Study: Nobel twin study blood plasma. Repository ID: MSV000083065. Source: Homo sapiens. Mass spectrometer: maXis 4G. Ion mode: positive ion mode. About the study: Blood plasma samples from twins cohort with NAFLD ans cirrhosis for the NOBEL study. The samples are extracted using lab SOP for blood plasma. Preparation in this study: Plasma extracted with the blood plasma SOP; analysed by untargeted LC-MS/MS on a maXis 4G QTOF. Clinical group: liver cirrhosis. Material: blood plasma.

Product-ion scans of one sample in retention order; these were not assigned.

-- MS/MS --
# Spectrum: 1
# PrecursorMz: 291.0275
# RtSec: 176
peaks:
• 81.0360 (8)
• 89.0599 (14)
• 123.1211 (12)
• 134.0502 (13)
• 148.0883 (7)
• 155.1494 (11)
• 166.9381 (13)
• 169.0152 (10)
• 180.0047 (10)
• 211.0735 (20)
• 216.0961 (11)
• 221.0983 (3)
• 233.1836 (12)
• 233.9865 (9)
• 251.0478 (10)
• 253.1889 (10)
• 265.1479 (7)
• 266.9128 (9)
• 283.3471 (16)
• 286.2753 (3)
• 291.0254 (100)

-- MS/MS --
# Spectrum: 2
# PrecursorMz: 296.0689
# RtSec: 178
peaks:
• 82.9432 (4)
• 83.0882 (6)
• 85.1014 (4)
• 94.0667 (4)
• 108.0455 (4)
• 123.0299 (4)
• 134.0593 (8)
• 135.0545 (5)
• 135.1063 (5)
• 136.0719 (8)
• 136.9930 (4)
• 143.8343 (4)
• 156.0135 (4)
• 161.0022 (4)
• 188.0826 (8)
• 190.0943 (11)
• 193.1397 (6)
• 198.0211 (9)
• 203.0318 (5)
• 214.9181 (5)
• 225.0797 (4)
• 230.0915 (4)
• 230.8600 (4)
• 235.9388 (4)
• 237.1455 (4)
• 251.1789 (4)
• 254.9423 (5)
• 255.0236 (4)
• 255.9853 (4)
• 257.2509 (4)
• 264.0926 (4)
• 273.0571 (5)
• 278.9443 (5)
• 279.2344 (4)
• 281.1415 (4)
• 296.0730 (100)

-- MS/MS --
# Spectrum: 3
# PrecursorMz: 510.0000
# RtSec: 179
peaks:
• 140.0706 (10)
• 158.9014 (12)
• 163.0422 (14)
• 175.0314 (11)
• 178.0348 (10)
• 197.0773 (14)
• 198.9041 (9)
• 217.0857 (15)
• 227.8288 (12)
• 252.0881 (15)
• 259.1394 (15)
• 261.1304 (9)
• 277.1749 (10)
• 293.1335 (10)
• 296.1708 (12)
• 304.9272 (9)
• 313.1520 (10)
• 324.2261 (9)
• 327.8784 (11)
• 333.0581 (15)
• 333.1334 (100)
• 334.1485 (10)
• 351.1232 (11)
• 364.9094 (11)
• 367.9125 (15)
• 374.0507 (10)
• 405.0480 (12)
• 415.0244 (9)
• 418.0841 (12)
• 418.1733 (15)
• 418.6645 (17)
• 431.0668 (12)
• 476.1896 (12)
• 507.1923 (15)
• 507.4919 (13)
• 508.2037 (10)

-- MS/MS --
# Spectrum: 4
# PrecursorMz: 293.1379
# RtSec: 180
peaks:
• 93.0318 (8)
• 93.0548 (10)
• 108.0479 (9)
• 109.0635 (8)
• 113.0261 (7)
• 124.9875 (7)
• 134.0678 (7)
• 155.0863 (11)
• 161.1356 (7)
• 164.9243 (3)
• 188.0423 (5)
• 188.0860 (7)
• 191.0054 (6)
• 197.0814 (100)
• 198.0852 (15)
• 202.1089 (6)
• 205.0647 (7)
• 205.1006 (6)
• 211.9307 (7)
• 218.1165 (8)
• 233.1250 (4)
• 241.0789 (7)
• 251.0957 (9)
• 252.0867 (8)
• 257.0192 (7)
• 261.1062 (6)
• 270.0073 (9)
• 273.0048 (5)
• 273.0632 (8)
• 283.0863 (5)
• 291.2282 (7)

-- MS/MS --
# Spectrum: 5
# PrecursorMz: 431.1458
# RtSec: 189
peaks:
• 113.0268 (3)
• 121.1461 (5)
• 149.9390 (4)
• 158.9272 (3)
• 161.0752 (7)
• 166.0767 (4)
• 166.8650 (4)
• 180.0828 (30)
• 181.0907 (5)
• 192.0760 (4)
• 194.0603 (4)
• 194.0975 (67)
• 195.0990 (13)
• 199.0806 (5)
• 213.0942 (5)
• 223.1048 (5)
• 236.8942 (4)
• 237.1042 (5)
• 238.0378 (4)
• 238.0613 (4)
• 238.0892 (30)
• 239.0930 (7)
• 240.8782 (4)
• 255.1127 (100)
• 256.1136 (12)
• 257.1089 (4)
• 275.0242 (5)
• 278.2162 (3)
• 305.1254 (4)
• 336.1281 (5)
• 355.1243 (4)
• 356.9938 (3)
• 360.2482 (4)
• 371.0244 (5)
• 371.1136 (4)
• 429.3703 (4)

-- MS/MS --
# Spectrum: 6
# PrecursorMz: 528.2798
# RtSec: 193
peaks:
• 86.0975 (6)
• 115.9575 (6)
• 121.0995 (9)
• 131.0833 (6)
• 133.0620 (7)
• 142.9700 (7)
• 164.0805 (5)
• 165.0892 (5)
• 203.0459 (7)
• 205.0773 (5)
• 241.1237 (7)
• 269.1228 (7)
• 275.0814 (100)
• 276.0836 (11)
• 277.0884 (9)
• 278.1745 (5)
• 279.0005 (6)
• 279.1576 (5)
• 293.0932 (6)
• 302.1913 (5)
• 302.9670 (8)
• 320.9288 (8)
• 339.1015 (6)
• 367.0900 (6)
• 370.0622 (7)
• 387.1409 (5)
• 393.1209 (6)
• 407.0555 (5)
• 415.0710 (5)
• 453.7172 (7)
• 484.2241 (6)
• 491.2711 (8)
• 492.2656 (8)
• 503.1874 (6)
• 519.5174 (16)
• 526.5083 (7)

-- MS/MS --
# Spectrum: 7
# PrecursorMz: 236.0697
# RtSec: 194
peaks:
• 77.0026 (10)
• 93.0714 (11)
• 121.0639 (11)
• 121.1019 (12)
• 138.9963 (8)
• 148.0143 (14)
• 148.9786 (13)
• 152.0609 (12)
• 153.9369 (7)
• 159.9698 (8)
• 170.9962 (28)
• 172.9946 (8)
• 177.0023 (12)
• 177.0503 (8)
• 177.0939 (11)
• 178.0603 (9)
• 180.0811 (100)
• 181.0808 (33)
• 188.9553 (8)
• 191.0237 (11)
• 193.9835 (5)
• 201.9250 (5)
• 206.9800 (11)

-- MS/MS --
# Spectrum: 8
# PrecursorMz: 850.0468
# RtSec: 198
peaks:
• 137.0793 (4)
• 144.9532 (5)
• 155.0457 (4)
• 167.9411 (5)
• 194.0058 (6)
• 212.9139 (5)
• 227.9340 (7)
• 236.9568 (6)
• 240.1665 (6)
• 295.9476 (5)
• 299.9262 (10)
• 300.1945 (5)
• 307.0143 (5)
• 307.1077 (4)
• 319.9311 (10)
• 370.7946 (5)
• 381.0567 (6)
• 384.1885 (5)
• 387.2213 (5)
• 412.9244 (5)
• 421.8755 (6)
• 446.2191 (5)
• 466.9217 (6)
• 673.9987 (5)
• 675.9490 (5)
• 676.0160 (4)
• 692.5731 (9)
• 757.1360 (4)
• 807.8044 (5)
• 808.0038 (100)
• 809.0073 (5)
• 809.1869 (5)
• 818.7637 (5)
• 839.1313 (6)
• 846.5751 (5)
• 850.0424 (26)

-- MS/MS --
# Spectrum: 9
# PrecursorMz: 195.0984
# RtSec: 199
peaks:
• 81.0315 (14)
• 82.0241 (12)
• 85.0651 (7)
• 99.0042 (10)
• 131.9757 (9)
• 135.0457 (17)
• 135.0819 (10)
• 140.0156 (8)
• 140.0754 (6)
• 143.9713 (6)
• 148.0221 (10)
• 149.1319 (16)
• 151.0367 (17)
• 151.0519 (11)
• 152.9304 (6)
• 153.0286 (14)
• 174.0850 (8)
• 178.9478 (12)
• 195.0954 (100)

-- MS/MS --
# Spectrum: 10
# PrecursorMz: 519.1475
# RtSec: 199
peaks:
• 117.0136 (3)
• 119.9398 (4)
• 141.0764 (3)
• 199.0210 (6)
• 207.0636 (4)
• 229.0464 (13)
• 229.9825 (4)
• 269.0468 (3)
• 340.1043 (7)
• 343.1153 (100)
• 343.1953 (4)
• 344.1225 (26)
• 425.1073 (3)
• 429.2068 (3)
• 451.4889 (5)
• 498.4890 (5)
• 498.9760 (3)
• 507.4987 (9)
• 508.0024 (6)
• 509.9999 (3)
• 516.6042 (4)
• 519.1496 (88)

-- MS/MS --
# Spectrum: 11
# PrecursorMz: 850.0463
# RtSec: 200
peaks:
• 129.1015 (4)
• 154.9985 (4)
• 185.9478 (4)
• 220.9618 (4)
• 229.9165 (4)
• 230.9219 (4)
• 232.9618 (4)
• 250.9097 (4)
• 270.0269 (5)
• 278.9780 (5)
• 279.0949 (4)
• 290.0723 (4)
• 320.9258 (4)
• 343.1131 (6)
• 356.1704 (4)
• 377.1724 (4)
• 406.9261 (4)
• 503.0161 (5)
• 506.0835 (4)
• 519.1341 (7)
• 545.7330 (4)
• 548.9619 (4)
• 577.2337 (5)
• 579.0507 (4)
• 583.0050 (4)
• 598.0262 (5)
• 675.9851 (19)
• 694.0037 (9)
• 743.0748 (4)
• 756.9109 (5)
• 764.6157 (4)
• 789.9773 (8)
• 793.1134 (4)
• 808.0021 (100)
• 808.9910 (13)
• 850.0569 (10)

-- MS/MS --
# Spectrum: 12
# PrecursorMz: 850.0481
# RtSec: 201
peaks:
• 145.1131 (5)
• 159.1075 (4)
• 161.0314 (5)
• 165.9364 (5)
• 170.9930 (5)
• 175.9888 (10)
• 191.0990 (4)
• 225.9290 (6)
• 237.9697 (5)
• 244.1062 (5)
• 245.9414 (6)
• 247.9327 (6)
• 248.9163 (8)
• 299.9283 (5)
• 320.9305 (6)
• 343.1006 (7)
• 363.9417 (7)
• 376.1930 (5)
• 457.0417 (6)
• 460.8256 (6)
• 480.9936 (7)
• 516.3153 (5)
• 519.1692 (6)
• 543.9553 (8)
• 583.9781 (5)
• 675.9724 (8)
• 772.8863 (5)
• 807.1871 (5)
• 807.9318 (6)
• 808.0107 (100)
• 808.8445 (5)
• 809.0063 (13)
• 809.1395 (5)
• 827.0985 (5)
• 829.0272 (5)
• 850.0358 (14)
